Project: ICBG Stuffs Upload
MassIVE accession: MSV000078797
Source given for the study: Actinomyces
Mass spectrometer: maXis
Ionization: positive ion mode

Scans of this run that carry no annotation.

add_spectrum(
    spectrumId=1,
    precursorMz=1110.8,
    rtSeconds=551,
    msms=[(159.0, 302), (226.6, 126), (227.0, 1000), (362.9, 311), (430.9, 669), (433.0, 130), (456.1, 124), (498.9, 150), (543.9, 133), (566.9, 207), (629.6, 126), (634.9, 135), (702.9, 152), (864.7, 150)]
)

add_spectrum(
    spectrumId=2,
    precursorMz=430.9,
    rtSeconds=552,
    msms=[(50.3, 127), (67.0, 127), (87.0, 147), (87.5, 144), (149.0, 131), (155.8, 150), (159.0, 1000), (159.0, 137), (196.9, 160), (227.0, 657), (317.2, 154), (319.9, 150), (375.3, 131), (429.3, 183)]
)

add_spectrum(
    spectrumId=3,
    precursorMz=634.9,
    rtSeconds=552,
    msms=[(79.8, 77), (159.0, 664), (159.0, 75), (160.0, 167), (202.1, 68), (225.3, 69), (227.0, 1000), (285.1, 69), (349.2, 71), (362.9, 94), (569.4, 71), (598.9, 78), (619.4, 69), (632.8, 72)]
)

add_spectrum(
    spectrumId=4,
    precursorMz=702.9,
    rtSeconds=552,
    msms=[(60.0, 76), (110.7, 63), (112.0, 59), (135.5, 68), (137.9, 60), (159.0, 477), (227.0, 1000), (227.0, 120), (297.1, 59), (409.9, 60), (647.4, 60), (670.9, 58), (671.4, 89), (702.5, 66)]
)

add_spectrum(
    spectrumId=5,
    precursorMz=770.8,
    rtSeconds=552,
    msms=[(86.3, 81), (159.0, 521), (191.1, 80), (227.0, 1000), (228.0, 118), (294.9, 101), (362.9, 266), (405.2, 86), (430.9, 111), (746.2, 84), (767.6, 109), (768.5, 78), (768.7, 78), (769.1, 90)]
)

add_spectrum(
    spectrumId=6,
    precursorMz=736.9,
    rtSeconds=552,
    msms=[(121.1, 295), (134.0, 317), (136.3, 273), (159.0, 1000), (226.9, 940), (230.9, 284), (298.9, 284), (362.9, 339), (378.7, 284), (430.9, 383), (503.8, 262), (598.8, 268), (612.4, 257), (693.4, 279)]
)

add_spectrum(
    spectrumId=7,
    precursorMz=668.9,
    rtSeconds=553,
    msms=[(123.1, 328), (133.1, 290), (157.1, 382), (226.9, 1000), (308.8, 301), (329.2, 629), (352.8, 274), (362.9, 452), (430.9, 269), (434.9, 371), (449.3, 285), (457.2, 355), (660.0, 376), (666.9, 301)]
)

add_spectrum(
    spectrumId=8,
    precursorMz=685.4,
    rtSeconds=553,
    msms=[(150.7, 326), (159.0, 287), (226.9, 403), (230.2, 376), (230.9, 326), (231.0, 365), (289.0, 298), (298.9, 276), (329.2, 365), (675.7, 354), (683.5, 359), (683.8, 276), (685.4, 1000), (685.6, 370)]
)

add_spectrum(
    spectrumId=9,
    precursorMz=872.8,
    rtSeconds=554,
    msms=[(135.0, 266), (160.0, 254), (225.1, 301), (227.0, 1000), (315.9, 289), (320.9, 295), (329.2, 301), (430.9, 457), (465.8, 266), (467.2, 266), (471.2, 266), (585.5, 277), (660.8, 277), (848.5, 382)]
)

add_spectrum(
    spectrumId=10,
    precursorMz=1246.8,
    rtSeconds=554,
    msms=[(159.0, 231), (227.0, 759), (242.9, 200), (362.9, 1000), (430.9, 349), (583.4, 205), (634.9, 308), (637.3, 220), (655.7, 215), (666.3, 241), (669.6, 210), (703.9, 267), (914.3, 231), (1123.6, 220)]
)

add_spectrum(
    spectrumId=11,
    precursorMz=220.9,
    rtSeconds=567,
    msms=[(103.1, 530), (116.9, 460), (134.9, 1000), (135.0, 400), (155.0, 400), (158.9, 820), (165.0, 400), (168.0, 610), (176.5, 510), (176.9, 530), (177.4, 600), (178.1, 590), (191.9, 540), (218.9, 520)]
)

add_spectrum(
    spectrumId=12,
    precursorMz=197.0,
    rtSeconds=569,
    msms=[(69.0, 293), (69.6, 293), (107.0, 250), (116.9, 402), (117.9, 277), (121.0, 1000), (139.0, 582), (148.5, 245), (153.0, 245), (157.0, 489), (157.0, 310), (163.9, 266), (175.0, 440), (187.0, 277)]
)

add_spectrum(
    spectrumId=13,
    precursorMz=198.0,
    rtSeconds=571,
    msms=[(65.3, 536), (107.0, 362), (112.5, 391), (121.0, 522), (122.9, 384), (139.0, 833), (140.0, 427), (141.0, 471), (149.0, 370), (159.0, 833), (159.0, 398), (175.0, 1000), (177.0, 551), (188.9, 370)]
)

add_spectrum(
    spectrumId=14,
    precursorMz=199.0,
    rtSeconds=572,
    msms=[(100.1, 353), (105.1, 353), (120.9, 367), (139.0, 655), (141.0, 353), (143.1, 396), (159.0, 540), (162.9, 338), (166.9, 453), (173.0, 374), (175.0, 878), (176.0, 353), (177.0, 1000), (178.0, 338)]
)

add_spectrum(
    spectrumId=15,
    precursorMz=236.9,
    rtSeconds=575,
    msms=[(117.9, 594), (122.0, 505), (134.9, 624), (147.9, 485), (151.0, 604), (152.9, 475), (159.6, 485), (160.9, 614), (168.9, 891), (183.9, 1000), (187.9, 664), (198.9, 485), (221.9, 495), (236.9, 673)]
)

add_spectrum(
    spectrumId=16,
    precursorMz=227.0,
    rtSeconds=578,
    msms=[(66.6, 622), (100.8, 589), (114.2, 600), (121.0, 1000), (128.9, 556), (134.9, 656), (139.0, 733), (145.9, 611), (157.0, 711), (165.0, 711), (167.0, 645), (174.9, 600), (175.0, 844), (185.9, 678)]
)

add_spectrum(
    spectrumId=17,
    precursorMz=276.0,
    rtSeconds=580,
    msms=[(82.1, 258), (116.9, 253), (163.4, 258), (167.9, 442), (168.9, 359), (179.8, 253), (183.9, 396), (198.9, 1000), (199.0, 286), (213.9, 318), (216.9, 392), (222.4, 267), (234.9, 599), (235.9, 258)]
)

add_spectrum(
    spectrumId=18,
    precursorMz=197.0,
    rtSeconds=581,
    msms=[(56.0, 295), (86.4, 289), (122.9, 324), (139.0, 833), (139.0, 497), (140.0, 370), (157.0, 1000), (158.0, 283), (159.0, 543), (167.0, 382), (171.0, 370), (175.0, 821), (176.0, 306), (177.0, 515)]
)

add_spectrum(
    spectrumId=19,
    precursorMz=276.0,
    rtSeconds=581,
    msms=[(63.8, 207), (135.9, 207), (167.9, 283), (181.9, 371), (183.9, 351), (203.9, 207), (204.4, 211), (208.4, 239), (208.9, 259), (216.9, 550), (235.0, 1000), (235.0, 271), (236.0, 219), (244.4, 271)]
)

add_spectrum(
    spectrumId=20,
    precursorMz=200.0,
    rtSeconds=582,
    msms=[(105.7, 357), (109.8, 363), (121.0, 879), (123.0, 420), (139.0, 369), (139.0, 567), (139.5, 376), (141.0, 458), (157.0, 1000), (159.0, 937), (172.9, 376), (175.0, 841), (177.0, 522), (194.9, 471)]
)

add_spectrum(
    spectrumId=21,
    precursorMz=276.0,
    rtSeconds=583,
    msms=[(76.2, 198), (140.9, 266), (146.3, 218), (160.9, 329), (165.9, 317), (168.9, 246), (169.9, 230), (180.4, 202), (183.9, 345), (198.9, 944), (201.9, 480), (216.9, 504), (235.0, 1000), (237.0, 222)]
)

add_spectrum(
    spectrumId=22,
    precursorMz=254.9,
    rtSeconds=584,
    msms=[(96.9, 426), (129.0, 324), (133.9, 463), (160.0, 287), (160.9, 559), (165.9, 335), (172.4, 309), (172.9, 356), (177.9, 420), (183.9, 484), (185.9, 271), (198.9, 431), (216.9, 287), (234.9, 1000)]
)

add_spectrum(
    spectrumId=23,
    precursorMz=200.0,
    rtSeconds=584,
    msms=[(96.9, 323), (121.0, 465), (122.9, 347), (122.9, 1000), (128.9, 318), (134.9, 441), (141.0, 482), (159.0, 341), (168.9, 318), (175.0, 418), (176.0, 447), (177.0, 624), (181.0, 335), (194.9, 429)]
)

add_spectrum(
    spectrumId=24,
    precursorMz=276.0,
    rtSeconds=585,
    msms=[(98.1, 269), (133.9, 269), (149.9, 274), (150.9, 264), (165.9, 383), (182.9, 274), (195.9, 368), (198.9, 627), (201.9, 333), (216.9, 871), (234.9, 1000), (241.9, 289), (245.9, 269), (253.9, 313)]
)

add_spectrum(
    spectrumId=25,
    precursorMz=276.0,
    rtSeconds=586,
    msms=[(93.3, 200), (163.9, 214), (165.9, 349), (167.9, 197), (186.9, 254), (198.9, 695), (200.9, 197), (201.9, 197), (203.1, 183), (203.9, 210), (216.9, 454), (235.0, 1000), (235.9, 278), (242.9, 220)]
)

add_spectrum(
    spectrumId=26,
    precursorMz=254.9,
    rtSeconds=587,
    msms=[(89.8, 276), (160.9, 296), (165.9, 633), (175.9, 307), (183.9, 372), (185.9, 578), (201.9, 312), (208.9, 377), (216.9, 1000), (217.9, 286), (233.4, 286), (234.9, 980), (238.9, 296), (253.0, 281)]
)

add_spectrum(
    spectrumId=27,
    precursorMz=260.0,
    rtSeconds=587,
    msms=[(74.4, 376), (170.0, 406), (182.5, 406), (185.0, 428), (198.9, 542), (199.4, 406), (200.9, 361), (201.4, 398), (204.9, 361), (235.0, 376), (235.9, 609), (236.9, 1000), (254.0, 384), (255.0, 361)]
)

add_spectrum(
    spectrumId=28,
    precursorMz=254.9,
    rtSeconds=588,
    msms=[(90.4, 333), (158.9, 346), (165.9, 522), (167.9, 1000), (176.9, 459), (177.9, 472), (180.9, 390), (183.9, 509), (198.9, 384), (199.9, 377), (210.9, 340), (216.9, 805), (234.9, 786), (239.9, 428)]
)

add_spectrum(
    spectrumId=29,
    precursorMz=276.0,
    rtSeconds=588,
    msms=[(153.0, 293), (157.0, 213), (165.9, 256), (167.9, 167), (168.9, 287), (180.9, 230), (183.9, 164), (192.9, 161), (198.9, 428), (199.9, 207), (216.9, 704), (234.9, 1000), (236.9, 170), (237.0, 224)]
)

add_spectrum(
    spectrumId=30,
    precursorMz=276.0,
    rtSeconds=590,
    msms=[(92.0, 193), (132.9, 259), (153.0, 241), (168.9, 263), (170.9, 193), (177.9, 311), (180.9, 222), (183.9, 322), (186.9, 196), (213.9, 430), (216.9, 1000), (235.0, 552), (235.9, 207), (237.4, 200)]
)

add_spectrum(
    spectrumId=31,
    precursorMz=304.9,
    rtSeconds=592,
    msms=[(97.2, 302), (130.9, 275), (209.9, 455), (227.9, 577), (228.9, 402), (237.9, 302), (243.4, 302), (245.9, 323), (255.9, 365), (256.9, 402), (260.2, 275), (263.9, 1000), (274.9, 312), (305.2, 296)]
)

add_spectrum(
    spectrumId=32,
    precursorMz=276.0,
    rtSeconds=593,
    msms=[(134.9, 234), (139.0, 260), (147.3, 251), (183.9, 558), (186.9, 272), (188.5, 234), (198.9, 1000), (199.9, 238), (201.9, 289), (213.9, 336), (216.9, 783), (222.4, 255), (235.0, 826), (237.0, 277)]
)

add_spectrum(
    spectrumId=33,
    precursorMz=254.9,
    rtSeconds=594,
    msms=[(81.9, 280), (168.9, 253), (170.0, 258), (177.9, 274), (179.9, 263), (185.9, 296), (187.4, 280), (195.9, 280), (198.9, 581), (200.4, 285), (206.4, 296), (216.9, 457), (234.9, 1000), (235.9, 317)]
)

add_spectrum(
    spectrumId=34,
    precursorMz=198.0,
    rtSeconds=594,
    msms=[(107.0, 233), (109.3, 311), (121.0, 265), (123.0, 594), (125.3, 237), (139.0, 1000), (140.0, 324), (141.0, 429), (157.0, 785), (159.0, 443), (160.5, 260), (175.0, 375), (177.0, 251), (193.0, 279)]
)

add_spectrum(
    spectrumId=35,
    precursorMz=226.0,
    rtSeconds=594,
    msms=[(53.3, 432), (99.0, 441), (114.0, 469), (121.0, 820), (139.0, 1000), (157.0, 469), (167.0, 793), (169.4, 423), (169.9, 469), (175.0, 775), (177.0, 487), (184.0, 423), (185.0, 595), (190.0, 504)]
)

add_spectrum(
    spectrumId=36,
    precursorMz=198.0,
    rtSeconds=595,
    msms=[(59.1, 251), (66.1, 392), (121.0, 225), (139.0, 1000), (141.0, 634), (147.6, 264), (157.0, 423), (159.0, 313), (164.0, 251), (173.5, 238), (175.0, 555), (175.0, 260), (176.9, 238), (177.0, 767)]
)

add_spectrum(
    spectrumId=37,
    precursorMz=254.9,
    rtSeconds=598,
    msms=[(64.1, 258), (117.1, 258), (147.2, 211), (175.0, 207), (180.9, 371), (185.9, 286), (188.9, 253), (198.9, 1000), (199.9, 221), (216.9, 779), (217.9, 324), (221.9, 221), (234.9, 469), (239.9, 235)]
)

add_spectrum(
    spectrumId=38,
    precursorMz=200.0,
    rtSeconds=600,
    msms=[(69.2, 323), (121.0, 756), (122.9, 579), (138.0, 317), (139.0, 708), (141.0, 750), (157.0, 799), (157.0, 348), (158.0, 335), (159.0, 500), (160.9, 342), (168.9, 329), (175.0, 1000), (177.0, 591)]
)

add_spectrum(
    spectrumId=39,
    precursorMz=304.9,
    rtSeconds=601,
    msms=[(94.7, 304), (177.9, 331), (179.6, 297), (205.9, 351), (209.9, 561), (227.9, 1000), (228.9, 372), (232.9, 304), (237.9, 852), (245.9, 703), (260.9, 351), (263.9, 581), (278.4, 344), (281.9, 392)]
)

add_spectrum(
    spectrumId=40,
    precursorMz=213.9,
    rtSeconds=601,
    msms=[(116.9, 396), (145.9, 564), (150.9, 396), (153.9, 495), (164.1, 475), (164.9, 1000), (168.9, 515), (177.0, 505), (185.0, 604), (194.9, 574), (202.0, 624), (205.9, 495), (210.0, 555), (210.9, 406)]
)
